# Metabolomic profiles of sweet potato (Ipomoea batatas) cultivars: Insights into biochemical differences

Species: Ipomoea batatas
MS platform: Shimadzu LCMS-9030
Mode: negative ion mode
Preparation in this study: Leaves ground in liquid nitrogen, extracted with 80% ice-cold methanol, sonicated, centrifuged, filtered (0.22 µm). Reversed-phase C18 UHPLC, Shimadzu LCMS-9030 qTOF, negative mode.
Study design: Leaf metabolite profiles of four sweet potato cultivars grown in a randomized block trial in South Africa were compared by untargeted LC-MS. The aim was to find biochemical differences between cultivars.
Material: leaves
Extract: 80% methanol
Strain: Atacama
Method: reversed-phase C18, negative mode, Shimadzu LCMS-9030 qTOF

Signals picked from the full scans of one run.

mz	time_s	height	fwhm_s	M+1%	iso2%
537.169	38	1.2e3	3	-	-
605.195	38	1.1e3	7	-	-
173.045	38	2.2e3	8	-	-
191.429	38	1.5e3	2	-	-
521.173	38	1.3e3	4	-	-
534.799	38	1.1e3	2	-	-
399.068	38	1.1e3	6	-	-
242.052	39	2.8e3	6	-	-
191.880	39	1.2e3	11	38	-
191.931	39	1.1e3	8	-	-
191.949	39	1.1e3	5	-	-
195.051	39	4.0e3	4	-	-
539.140	39	1.3e3	7	-	-
435.126	39	3.7e3	6	37	-
380.087	39	3.3e3	6	-	-
601.176	39	2.2e3	5	-	-
267.072	39	2.1e3	7	-	-
237.062	39	1.4e3	5	-	-
191.490	39	1.1e3	5	-	-
401.095	39	1.1e3	5	-	-
245.043	39	2.7e3	8	-	-
571.093	39	2.4e3	15	31	-
254.052	39	2.4e3	6	-	-
437.112	39	1.9e3	4	-	-
191.417	39	1.4e3	4	-	-
103.003	39	1.1e3	7	-	-
191.896	39	1.1e3	11	-	-
533.138	39	2.1e3	1	-	-
223.046	39	1.6e3	9	-	-
453.016	39	1.3e3	7	-	-
171.043	39	1.2e3	4	-	-
162.049	39	1.1e3	10	-	-
603.180	39	1.1e3	6	-	-
303.049	40	3.5e3	7	-	-
289.031	40	3.4e3	16	-	-
390.110	40	2.7e3	4	-	-
191.312	40	2.0e3	6	32	-
337.078	40	1.4e3	5	-	-
226.996	40	2.0e3	6	-	-
377.050	40	1.7e3	6	-	-
241.012	40	1.1e3	7	-	-
191.914	40	1.1e3	11	-	-
191.296	40	1.5e3	6	-	-
142.998	40	1.5e3	8	-	-
191.979	40	1.3e3	7	28	-
186.026	40	1.3e3	8	-	-
281.052	40	2.3e3	13	-	-
452.965	40	1.4e3	4	-	-
101.024	41	2.4e3	14	-	-
645.027	41	1.1e3	9	-	-
191.463	41	1.5e3	1	-	-
110.985	41	2.5e3	10	-	-
134.017	41	2.3e3	6	-	-
112.012	41	2.2e3	8	-	-
239.077	41	3.2e3	8	-	-
219.015	41	2.8e3	8	-	-
259.023	41	1.2e3	8	-	-
707.021	41	1.5e3	9	-	-
191.368	42	1.4e3	3	-	-
437.036	42	1.1e3	13	-	-
326.981	42	2.1e3	16	-	-
415.006	42	1.4e3	8	-	-
644.989	42	1.1e3	3	-	-
145.014	43	3.0e3	10	-	-
594.886	43	1.5e3	7	-	-
454.979	43	1.4e3	4	-	-
191.291	43	1.3e3	2	-	-
362.998	43	2.4e3	9	-	-
343.123	43	1.1e3	11	-	-
340.958	43	1.1e3	2	-	-
480.940	43	1.6e3	7	-	-
496.915	43	1.6e3	6	-	-
318.971	43	1.1e3	11	-	-
684.962	43	1.1e3	3	-	-
710.924	43	1.1e3	6	-	-
129.019	43	4.0e3	12	-	-
578.908	43	1.6e3	5	-	-
650.987	43	1.5e3	5	-	-
688.944	43	1.3e3	5	-	-
433.003	44	2.7e3	6	-	-
462.872	44	1.1e3	3	-	-
310.969	44	1.7e3	10	-	-
452.969	44	1.3e3	1	-	-
288.988	44	1.2e3	10	-	-
445.006	44	1.1e3	3	-	-
470.959	44	1.1e3	6	-	-
556.930	44	2.4e3	6	-	-
417.023	44	2.2e3	6	-	-
435.959	44	1.6e3	7	-	-
134.047	44	1.6e3	10	-	-
672.965	44	1.5e3	5	-	-
540.952	44	2.6e3	6	-	-
547.039	44	1.4e3	8	-	-
427.005	44	1.1e3	10	-	-
635.009	44	1.0e3	4	-	-
442.981	45	4.3e3	6	22	-
326.944	45	2.8e3	8	-	-
348.925	45	1.2e3	10	-	-
364.900	45	1.8e3	6	-	-
473.915	45	1.4e3	4	-	-
